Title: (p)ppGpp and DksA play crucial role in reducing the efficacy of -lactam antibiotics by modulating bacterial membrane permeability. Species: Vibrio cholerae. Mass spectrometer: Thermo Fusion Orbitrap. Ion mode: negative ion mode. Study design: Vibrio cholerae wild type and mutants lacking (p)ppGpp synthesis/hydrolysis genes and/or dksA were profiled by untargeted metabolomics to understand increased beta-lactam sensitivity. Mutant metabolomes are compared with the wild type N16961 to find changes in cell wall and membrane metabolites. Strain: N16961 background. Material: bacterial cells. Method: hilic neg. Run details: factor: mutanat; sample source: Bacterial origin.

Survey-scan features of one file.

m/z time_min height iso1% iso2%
284.7881 6.59 8.8e3 - -
268.8141 6.59 7.7e3 - -
110.8999 6.59 6.9e3 - -
151.0400 6.59 6.2e3 - -
78.9187 6.59 6.1e3 - -
376.9448 6.59 6.0e3 - -
576.7224 6.59 5.5e3 - -
123.0279 6.59 5.3e3 - -
368.8538 6.59 5.1e3 - -
155.0461 6.59 4.9e3 - -
342.8119 6.59 4.6e3 - -
378.2280 6.62 2.0e4 - -
252.1300 6.62 1.3e4 - -
274.1774 6.62 1.3e4 - -
135.9208 6.62 1.2e4 - -
456.6977 6.62 9.0e3 - -
366.8564 6.62 8.4e3 - -
524.7722 6.62 8.4e3 - -
258.0387 6.62 7.7e3 - -
560.7481 6.62 7.2e3 - -
316.8641 6.62 7.0e3 - -
464.7683 6.62 6.9e3 - -
292.8196 6.62 5.3e3 - -
108.0213 6.62 5.1e3 - -
440.7238 6.62 5.1e3 - -
211.1340 6.62 4.7e3 - -
412.8828 6.64 1.7e4 - -
390.8359 6.64 9.5e3 - -
504.7870 6.64 9.2e3 - -
112.8959 6.64 8.8e3 - -
266.8169 6.64 8.4e3 - -
480.7424 6.64 8.3e3 - -
124.0402 6.64 7.9e3 - -
600.7669 6.64 6.7e3 - -
488.8131 6.64 6.7e3 - -
562.7455 6.64 6.6e3 - -
215.0099 6.64 6.5e3 - -
241.1811 6.64 5.8e3 - -
452.8366 6.64 5.6e3 - -
502.7242 6.64 5.3e3 - -
454.7005 6.64 5.2e3 - -
358.7206 6.64 5.1e3 - -
538.7009 6.64 4.4e3 - -
158.9116 6.67 7.8e3 - -
396.9089 6.67 5.8e3 - -
144.0664 6.67 5.3e3 - -
218.0065 6.67 4.8e3 - -
148.0613 6.67 4.6e3 - -
539.1388 6.70 3.9e4 - -
341.1091 6.70 1.9e4 - -
167.8775 6.70 1.8e4 - -
161.0454 6.70 1.5e4 - -
486.8154 6.70 1.4e4 - -
661.1604 6.70 1.1e4 - -
542.7429 6.70 6.2e3 - -
380.8894 6.70 6.1e3 - -
470.8415 6.70 6.0e3 - -
155.0713 6.70 5.4e3 - -
478.7450 6.73 9.0e3 - -
143.9154 6.73 8.9e3 - -
112.9991 6.73 7.2e3 - -
169.0869 6.73 5.7e3 - -
390.2946 6.73 5.2e3 - -
372.8645 6.73 4.9e3 - -
141.0920 6.73 4.9e3 - -
140.0351 6.73 4.8e3 - -
166.9936 6.73 4.5e3 - -
118.9694 6.76 2.1e4 - -
169.8772 6.76 1.6e4 - -
344.7912 6.76 1.4e4 - -
199.1340 6.76 8.4e3 - -
578.7195 6.76 7.4e3 - -
257.2400 6.76 6.7e3 - -
586.7904 6.76 6.4e3 - -
213.1860 6.76 5.7e3 - -
127.0148 6.76 5.5e3 - -
682.7698 6.76 5.1e3 - -
462.7710 6.79 8.9e3 - -
118.0409 6.79 6.9e3 - -
151.0611 6.79 6.3e3 - -
622.7487 6.79 6.1e3 - -
110.0246 6.79 6.0e3 - -
119.0249 6.79 5.6e3 - -
606.7755 6.79 5.6e3 - -
322.7441 6.79 5.3e3 - -
111.0450 6.79 4.9e3 - -
382.8865 6.79 4.5e3 - -
112.0231 6.79 4.4e3 - -
166.9836 6.82 4.5e4 - -
159.9652 6.82 1.4e4 - -
510.8600 6.82 1.2e4 - -
584.7927 6.82 9.0e3 - -
368.8932 6.82 8.8e3 - -
270.9161 6.82 7.6e3 - -
262.8457 6.82 7.2e3 - -
143.9913 6.82 5.8e3 - -
158.0902 6.82 5.5e3 - -
532.8419 6.82 5.3e3 - -
360.9325 6.82 5.0e3 - -
568.8186 6.82 5.0e3 - -
346.8461 6.82 4.8e3 - -
550.8139 6.82 4.6e3 - -
312.8486 6.82 4.4e3 - -
92.9278 6.85 2.3e4 - -
273.0319 6.85 1.3e4 - -
163.0399 6.85 5.9e3 - -
130.0508 6.85 5.8e3 - -
162.9398 6.85 5.3e3 - -
220.8873 6.85 4.7e3 - -
698.7435 6.85 4.4e3 - -
94.9804 6.88 1.0e4 - -
178.8404 6.88 9.9e3 - -
251.0709 6.88 9.6e3 - -
117.0555 6.88 8.4e3 - -
230.8403 6.88 7.2e3 - -
312.1723 6.88 6.8e3 - -
378.8856 6.88 5.7e3 - -
640.7204 6.88 5.6e3 - -
336.8879 6.88 5.0e3 - -
281.0910 6.88 4.9e3 - -
434.8649 6.88 4.5e3 - -
320.7468 6.88 4.4e3 - -
254.8848 6.91 2.0e4 - -
701.1917 6.91 1.8e4 - -
189.0880 6.91 1.5e4 - -
763.1920 6.91 1.1e4 - -
346.7886 6.91 1.1e4 - -
180.8400 6.91 1.0e4 - -
248.8115 6.91 7.8e3 - -
360.8226 6.91 7.7e3 - -
171.0661 6.91 6.0e3 - -
173.0819 6.91 5.7e3 - -
444.8231 6.91 5.1e3 - -
246.8717 6.91 4.9e3 - -
725.2362 6.94 3.7e4 30 -
236.9186 6.94 1.3e4 - -
823.2135 6.94 1.2e4 - -
228.8481 6.94 1.1e4 - -
246.8143 6.94 1.1e4 - -
548.8158 6.94 9.1e3 - -
160.9113 6.94 8.4e3 - -
212.8741 6.94 7.3e3 - -
608.8373 6.94 6.8e3 - -
208.9346 6.94 6.3e3 - -
127.0763 6.94 5.9e3 - -
466.8702 6.94 5.6e3 - -
362.8200 6.94 4.7e3 - -
408.8284 6.97 9.0e3 - -
167.9832 6.97 7.2e3 - -
256.8821 6.97 7.2e3 - -
330.8147 6.97 6.8e3 - -
161.9445 6.97 5.3e3 - -
660.7225 6.97 5.3e3 - -
112.9991 6.97 4.8e3 - -
121.0391 6.97 4.6e3 - -
506.8057 6.97 4.4e3 - -
158.9700 7.00 4.1e4 - -
143.0712 7.00 3.3e4 - -
99.0062 7.00 2.5e4 - -
328.8174 7.00 1.5e4 - -
310.8513 7.00 9.4e3 - -
354.8594 7.00 8.4e3 - -
110.0358 7.00 7.6e3 - -
344.8487 7.00 7.4e3 - -
339.2002 7.00 6.2e3 - -
318.8644 7.00 6.0e3 - -
232.8374 7.00 5.4e3 - -
173.1183 7.00 4.7e3 - -
97.0405 7.00 4.4e3 - -
176.8433 7.03 1.8e4 - -
178.8429 7.03 1.4e4 - -
180.8400 7.03 9.6e3 - -
159.1025 7.03 7.4e3 - -
213.1497 7.03 6.4e3 - -
387.2755 7.03 5.9e3 - -
264.8429 7.03 5.9e3 - -
136.0402 7.03 5.2e3 - -
230.8454 7.03 4.6e3 - -
473.2185 7.03 4.6e3 - -
270.8588 7.06 4.0e4 - -
827.2680 7.06 3.8e4 - -
160.9492 7.06 2.2e4 - -
370.8334 7.06 2.1e4 - -
272.8562 7.06 1.8e4 - -
134.9255 7.06 1.5e4 - -
326.8252 7.06 1.3e4 - -
370.8151 7.06 1.3e4 - -
424.8024 7.06 1.2e4 - -
522.7793 7.06 9.9e3 - -
408.7709 7.06 9.7e3 - -
566.7691 7.06 8.4e3 - -
506.7479 7.06 7.5e3 - -
468.7921 7.06 7.1e3 - -
434.7947 7.06 6.1e3 - -
114.0559 7.06 5.9e3 - -
310.7939 7.06 5.7e3 - -
514.8182 7.06 4.5e3 - -
394.8595 7.09 4.6e4 - -
296.8825 7.09 4.6e4 - -
334.8384 7.09 2.7e4 - -
236.8613 7.09 2.6e4 - -
432.8155 7.09 2.2e4 - -
116.9594 7.09 1.7e4 - -
530.7925 7.09 1.6e4 - -
254.8907 7.09 1.6e4 - -
468.8104 7.09 1.5e4 - -
628.7694 7.09 1.2e4 - -
434.8135 7.09 9.0e3 - -
298.8806 7.09 8.9e3 - -
690.7702 7.09 8.0e3 - -
354.8202 7.09 7.8e3 - -
336.8366 7.09 7.7e3 - -
238.8769 7.09 6.8e3 - -
728.7256 7.09 6.8e3 - -
157.1064 7.09 6.2e3 - -
372.8313 7.09 4.8e3 - -
492.8368 7.12 2.8e4 - -
157.0150 7.12 2.6e4 - -
156.9666 7.12 2.0e4 - -
352.8679 7.12 1.5e4 - -
156.4703 7.12 1.5e4 - -
396.8575 7.12 1.3e4 - -
157.5138 7.12 1.3e4 - -
282.8857 7.12 1.2e4 - -
494.8346 7.12 1.1e4 - -
336.8541 7.12 9.6e3 - -
264.9609 7.12 9.0e3 - -
580.8211 7.12 6.8e3 - -
272.8744 7.12 6.4e3 - -
314.9802 7.12 5.9e3 - -
550.7739 7.12 5.2e3 - -
120.9276 7.12 5.2e3 - -
614.7538 7.12 5.1e3 - -
528.8320 7.12 5.0e3 - -
378.8646 7.15 4.9e4 - -
574.8188 7.15 4.7e4 - -
604.8657 7.15 4.4e4 - -
452.9015 7.15 4.0e4 - -
328.9007 7.15 4.0e4 - -
476.8417 7.15 4.0e4 - -
550.8786 7.15 3.9e4 - -
384.8671 7.15 3.7e4 - -
672.7959 7.15 3.3e4 - -
448.8467 7.15 3.2e4 - -
157.5158 7.15 3.1e4 - -
156.4683 7.15 3.0e4 - -
286.8901 7.15 2.9e4 - -
396.8940 7.15 2.6e4 - -
298.9170 7.15 2.5e4 - -
139.9755 7.15 2.5e4 - -
590.8136 7.15 2.4e4 - -
576.8167 7.15 2.2e4 - -
564.7899 7.15 2.1e4 - -
482.8441 7.15 2.1e4 - -
354.9245 7.15 2.1e4 - -
118.9306 7.15 1.8e4 - -
644.8008 7.15 1.8e4 - -
674.7939 7.15 1.8e4 - -
402.2724 7.15 1.7e4 - -
324.9138 7.15 1.7e4 - -
380.8628 7.15 1.6e4 - -
386.8648 7.15 1.6e4 - -
566.7874 7.15 1.5e4 - -
288.8875 7.15 1.5e4 - -
212.9574 7.15 1.4e4 - -
242.9505 7.15 1.4e4 - -
484.8418 7.15 1.3e4 - -
230.9235 7.15 1.3e4 - -
662.7669 7.15 1.3e4 - -
160.9930 7.15 1.2e4 - -
526.8339 7.15 1.2e4 - -
664.7645 7.15 1.1e4 - -
143.9704 7.15 1.1e4 - -
256.9473 7.15 9.6e3 - -
144.9544 7.15 9.1e3 - -
646.7971 7.15 8.6e3 - -
624.8108 7.15 8.5e3 - -
342.2512 7.15 8.4e3 - -
626.8090 7.15 6.6e3 - -
744.7749 7.15 6.3e3 - -
352.2131 7.15 5.6e3 - -
156.9667 7.18 3.5e4 - -
156.9685 7.18 2.3e4 - -
157.0128 7.18 2.1e4 - -
241.0848 7.18 9.6e3 - -
322.9554 7.21 4.7e4 - -
338.9693 7.21 3.7e4 - -
264.9136 7.21 1.8e4 - -
224.1657 7.21 1.6e4 - -
346.9741 7.24 4.4e4 - -
172.9579 7.24 3.0e4 - -
178.9726 7.26 4.1e4 - -
84.9905 7.26 2.9e4 - -
368.9768 7.29 4.8e4 - -
141.1149 7.29 4.1e4 - -
314.9689 7.29 3.5e4 - -
598.9553 7.29 3.5e4 - -
102.9567 7.29 2.8e4 - -
666.9424 7.29 2.6e4 - -
468.9460 7.29 2.6e4 - -
402.9745 7.29 2.6e4 - -
143.9912 7.29 2.5e4 - -
232.9656 7.29 2.1e4 - -
200.9726 7.29 1.7e4 - -
320.9711 7.32 4.1e4 - -
802.9540 7.32 3.5e4 - -
884.9570 7.32 3.5e4 - -
238.9682 7.32 2.7e4 - -
446.9640 7.32 2.2e4 - -
897.9470 7.32 2.0e4 - -
615.9539 7.32 1.8e4 - -
430.9691 7.32 1.8e4 - -
140.9133 7.32 1.6e4 - -
104.9537 7.32 1.2e4 - -
868.9259 7.32 1.2e4 - -
688.9740 7.35 4.3e4 - -
166.9937 7.35 4.2e4 - -
687.0075 7.35 4.0e4 - -
512.9871 7.35 3.6e4 - -
885.9650 7.35 3.5e4 - -
796.9570 7.35 3.2e4 - -
304.9555 7.35 3.1e4 - -
729.9756 7.35 2.8e4 - -
600.9706 7.35 2.8e4 - -
141.0412 7.35 2.7e4 - -
140.9934 7.35 2.6e4 - -
171.0275 7.35 2.3e4 - -
141.0443 7.35 2.1e4 - -
755.9542 7.35 1.8e4 - -
484.9775 7.35 1.8e4 - -
628.9658 7.35 1.8e4 - -
950.9289 7.35 1.7e4 - -
546.9624 7.35 1.7e4 - -
524.0052 7.35 1.5e4 - -
198.9755 7.38 4.2e4 - -
632.9517 7.38 3.5e4 - -
587.4765 7.38 3.4e4 101 -
919.9594 7.38 3.3e4 - -
305.0899 7.38 3.2e4 - -
682.9737 7.38 3.2e4 - -
966.9607 7.38 3.1e4 - -
866.9785 7.38 2.9e4 - -
348.9663 7.38 2.8e4 - -
140.9467 7.38 2.8e4 - -
364.9609 7.38 2.8e4 - -
265.0168 7.38 2.7e4 - -
266.9631 7.38 2.7e4 - -
143.0254 7.38 2.7e4 - -
304.9613 7.38 2.6e4 - -
994.9552 7.38 2.6e4 - -
504.9710 7.38 2.5e4 - -
386.9430 7.38 2.4e4 - -
387.1221 7.38 2.4e4 - -
837.9573 7.38 2.3e4 - -
748.9459 7.38 2.2e4 - -
774.9417 7.38 1.9e4 - -
398.9878 7.38 1.8e4 - -
100.0095 7.38 1.7e4 - -
856.9444 7.38 1.4e4 - -
322.9682 7.38 1.3e4 - -
599.9620 7.38 1.3e4 - -
821.5048 7.41 4.8e4 - -
579.9668 7.41 4.6e4 - -
955.9896 7.41 4.5e4 - -
305.0854 7.41 4.5e4 - -
628.4773 7.41 4.4e4 84 -
833.4857 7.41 4.3e4 59 -
912.9520 7.41 3.9e4 - -
895.9989 7.41 3.8e4 - -
872.0372 7.41 3.7e4 - -
920.0473 7.41 3.6e4 62 -
82.0031 7.41 3.3e4 - -
386.9316 7.41 3.3e4 - -
830.9492 7.41 3.2e4 - -
676.9934 7.41 3.1e4 - -
650.4907 7.41 3.0e4 - -
223.0600 7.41 2.9e4 - -
785.4766 7.41 2.8e4 - -
942.9987 7.41 2.7e4 - -
744.4747 7.41 2.7e4 - -
879.5466 7.41 2.4e4 - -
662.4715 7.41 2.4e4 - -
802.5173 7.41 2.3e4 - -
260.9759 7.41 2.2e4 - -
960.9635 7.41 2.2e4 - -
316.9843 7.41 2.2e4 - -
822.9835 7.41 2.1e4 - -
126.9833 7.41 1.9e4 - -
127.0182 7.41 1.7e4 - -
594.9767 7.41 1.5e4 - -
127.0148 7.41 1.2e4 - -
761.0129 7.44 4.7e4 - -
673.0284 7.44 4.5e4 - -
691.4925 7.44 4.4e4 - -
825.9758 7.44 4.4e4 67 -
792.4838 7.44 4.2e4 - -
282.9579 7.44 4.1e4 - -
897.5310 7.44 4.0e4 - -
862.5058 7.44 4.0e4 - -
809.5245 7.44 3.9e4 - -
